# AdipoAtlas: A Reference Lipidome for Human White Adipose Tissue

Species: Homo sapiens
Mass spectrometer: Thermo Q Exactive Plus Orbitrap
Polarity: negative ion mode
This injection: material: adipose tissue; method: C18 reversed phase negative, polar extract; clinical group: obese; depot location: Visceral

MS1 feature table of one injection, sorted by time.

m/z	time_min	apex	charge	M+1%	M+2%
346.196	1.07	7.2e4	-	-	-
126.031	1.07	6.7e4	-	-	-
213.015	1.08	4.9e5	1	9	-
171.027	1.08	1.6e5	-	-	-
241.125	1.08	5.4e4	-	-	-
229.069	1.08	3.6e4	-	-	-
260.069	1.09	1.4e5	-	-	-
189.077	1.09	7.6e4	-	-	-
174.002	1.09	7.5e4	-	-	-
189.057	1.09	6.5e4	-	-	-
402.178	1.09	6.4e4	-	-	-
230.958	1.09	4.4e4	-	-	-
245.103	1.09	4.1e4	-	-	-
768.898	1.09	4.0e4	-	-	-
147.066	1.10	3.6e5	1	8	-
159.066	1.10	1.8e5	-	-	-
145.050	1.10	1.7e5	-	-	-
157.050	1.10	1.2e5	-	-	-
384.250	1.10	1.1e5	-	-	-
228.960	1.10	9.9e4	-	-	-
183.066	1.10	7.3e4	-	-	-
138.056	1.10	5.6e4	-	-	-
201.038	1.10	3.9e4	-	-	-
115.021	1.11	1.2e5	-	-	-
174.085	1.11	1.2e5	-	-	-
201.077	1.11	1.0e5	-	-	-
203.092	1.11	9.4e4	-	-	-
216.062	1.11	5.4e4	-	-	-
154.062	1.11	4.3e4	-	-	-
151.984	1.11	4.0e4	-	-	-
211.059	1.11	4.0e4	-	-	-
143.939	1.11	3.8e4	-	-	-
217.108	1.11	2.7e5	1	14	-
103.040	1.11	2.6e5	-	-	-
131.061	1.11	7.5e4	-	-	-
700.911	1.11	7.5e4	-	-	-
257.103	1.11	6.0e4	-	-	-
227.092	1.11	5.7e4	-	-	-
261.134	1.11	4.6e4	-	-	-
306.879	1.11	4.2e4	-	-	-
191.931	1.11	3.9e4	-	-	-
304.881	1.11	3.7e4	-	-	-
196.025	1.12	6.8e5	1	9	-
117.056	1.12	3.4e5	-	-	-
161.082	1.12	1.9e5	-	-	-
496.949	1.12	1.5e5	-	-	-
186.077	1.12	1.5e5	-	-	-
564.936	1.12	1.4e5	-	-	-
125.061	1.12	5.7e4	-	-	-
205.108	1.12	4.2e4	-	-	-
149.024	1.12	3.7e4	-	-	-
264.012	1.12	3.7e4	-	-	-
139.076	1.12	3.6e4	-	-	-
260.932	1.13	9.7e5	-	-	-
262.930	1.13	5.6e5	1	9	23
185.082	1.13	2.9e5	-	-	-
171.947	1.13	2.2e5	-	-	-
171.066	1.13	2.0e5	-	-	-
215.092	1.13	1.7e5	-	-	-
127.040	1.13	1.2e5	-	-	-
632.924	1.13	1.0e5	-	-	-
367.158	1.13	8.6e4	-	-	-
146.025	1.13	8.3e4	-	-	-
734.828	1.13	5.5e4	-	-	-
127.076	1.13	4.4e4	-	-	-
164.036	1.13	3.7e4	-	-	-
127.003	1.13	3.6e4	-	-	-
129.056	1.14	4.5e5	-	-	-
143.071	1.14	3.5e5	1	10	-
245.139	1.14	8.9e4	-	-	-
271.166	1.14	6.3e4	-	-	-
181.050	1.14	6.2e4	-	-	-
165.030	1.14	4.3e4	-	-	-
153.055	1.14	3.8e4	-	-	-
163.040	1.14	3.6e4	-	-	-
428.961	1.15	1.3e5	-	-	-
197.082	1.15	9.1e4	-	-	-
255.085	1.15	8.6e4	-	-	-
220.101	1.15	7.0e4	-	-	-
193.090	1.15	5.1e4	-	-	-
151.040	1.16	2.2e5	-	-	-
167.071	1.16	1.4e5	-	-	-
135.045	1.16	7.6e4	-	-	-
241.108	1.16	5.4e4	-	-	-
113.061	1.16	5.2e4	-	-	-
121.029	1.17	8.8e5	-	-	-
199.097	1.17	2.4e5	1	14	-
180.016	1.17	1.5e5	-	-	-
229.108	1.17	8.7e4	-	-	-
261.935	1.17	8.6e4	-	-	-
177.049	1.17	8.3e4	-	-	-
257.139	1.17	6.9e4	-	-	-
650.868	1.17	6.9e4	-	-	-
193.087	1.17	5.2e4	-	-	-
718.855	1.17	5.2e4	-	-	-
236.096	1.17	4.0e4	-	-	-
187.097	1.17	9.6e5	-	-	-
131.071	1.17	8.1e5	1	7	-
163.033	1.17	8.1e5	1	10	-
388.996	1.17	7.0e5	1	17	47
325.058	1.17	6.6e5	1	17	10
236.078	1.17	1.4e5	-	-	-
155.071	1.17	1.2e5	-	-	-
598.853	1.17	1.2e5	-	-	-
386.980	1.17	1.1e5	-	-	-
582.880	1.17	1.1e5	-	-	-
666.840	1.17	7.8e4	-	-	-
183.004	1.17	6.8e4	-	-	-
172.098	1.17	6.1e4	-	-	-
262.958	1.17	5.6e4	-	-	-
206.082	1.17	4.9e4	-	-	-
114.990	1.17	4.7e4	-	-	-
382.068	1.17	4.0e4	-	-	-
243.085	1.17	3.9e4	-	-	-
450.918	1.17	3.8e4	-	-	-
179.035	1.17	3.6e4	-	-	-
137.024	1.18	1.7e5	-	-	-
226.971	1.18	1.7e5	-	-	-
198.041	1.18	1.6e5	-	-	-
514.893	1.18	1.3e5	-	-	-
446.905	1.18	1.2e5	-	-	-
530.865	1.18	1.2e5	-	-	-
243.123	1.18	1.1e5	-	-	-
270.961	1.18	1.1e5	-	-	-
207.059	1.18	9.7e4	-	-	-
407.207	1.18	8.0e4	-	-	-
245.956	1.18	6.6e4	-	-	-
227.092	1.18	6.1e4	-	-	-
188.111	1.18	6.1e4	-	-	-
392.911	1.18	4.0e4	-	-	-
252.073	1.18	3.9e4	-	-	-
204.993	1.18	3.8e4	-	-	-
259.155	1.18	3.5e4	-	-	-
186.085	1.18	3.5e4	-	-	-
213.113	1.19	1.3e5	-	-	-
144.045	1.19	9.7e4	-	-	-
199.059	1.19	9.1e4	-	-	-
231.123	1.19	8.3e4	-	-	-
122.033	1.19	7.5e4	-	-	-
193.050	1.19	7.3e4	-	-	-
259.118	1.19	6.5e4	-	-	-
257.103	1.19	5.0e4	-	-	-
272.959	1.19	4.7e4	-	-	-
392.895	1.19	3.9e4	-	-	-
362.941	1.21	8.3e4	-	-	-
181.087	1.21	7.5e4	-	-	-
176.962	1.21	3.8e4	-	-	-
398.886	1.21	3.6e4	-	-	-
201.113	1.22	3.0e5	-	-	-
175.097	1.22	2.6e5	-	-	-
165.068	1.22	1.8e5	-	-	-
322.904	1.22	4.5e4	-	-	-
157.087	1.23	2.9e5	-	-	-
188.101	1.23	9.9e4	-	-	-
228.969	1.23	7.3e4	-	-	-
219.060	1.23	7.2e4	-	-	-
365.888	1.23	5.9e4	-	-	-
179.071	1.23	5.2e4	-	-	-
255.124	1.23	4.3e4	-	-	-
259.924	1.23	4.3e4	-	-	-
219.124	1.23	3.8e4	-	-	-
287.150	1.23	3.6e4	-	-	-
241.144	1.23	9.4e4	-	-	-
208.073	1.23	3.6e4	-	-	-
189.113	1.24	2.4e5	1	10	-
211.097	1.24	1.0e5	-	-	-
424.955	1.24	8.1e4	-	-	-
202.116	1.24	3.9e4	-	-	-
183.102	1.25	3.2e5	1	11	-
422.957	1.25	1.1e5	-	-	-
369.228	1.25	5.5e4	-	-	-
273.134	1.26	4.1e4	-	-	-
228.160	1.27	4.8e4	-	-	-
269.139	1.27	4.1e4	-	-	-
190.051	1.27	3.7e4	-	-	-
138.019	1.28	7.4e5	1	6	-
159.102	1.28	5.0e5	-	-	-
209.039	1.28	4.4e5	1	9	5
227.129	1.28	1.2e5	-	-	-
203.129	1.28	1.0e5	-	-	-
209.095	1.28	9.2e4	-	-	-
360.828	1.28	6.6e4	-	-	-
239.129	1.28	5.9e4	-	-	-
197.118	1.28	5.7e4	-	-	-
369.174	1.28	5.1e4	-	-	-
174.121	1.28	4.7e4	-	-	-
358.830	1.28	4.7e4	-	-	-
179.028	1.28	4.5e4	-	-	-
189.017	1.28	4.3e4	-	-	-
210.077	1.28	3.7e4	-	-	-
213.074	1.29	1.7e5	-	-	-
215.129	1.29	1.1e5	-	-	-
225.113	1.29	9.6e4	-	-	-
249.957	1.29	5.0e4	-	-	-
306.937	1.29	4.4e4	-	-	-
145.942	1.29	4.2e4	-	-	-
362.826	1.29	3.8e4	-	-	-
371.901	1.30	6.5e4	-	-	-
168.030	1.30	6.3e4	-	-	-
437.198	1.30	3.7e4	-	-	-
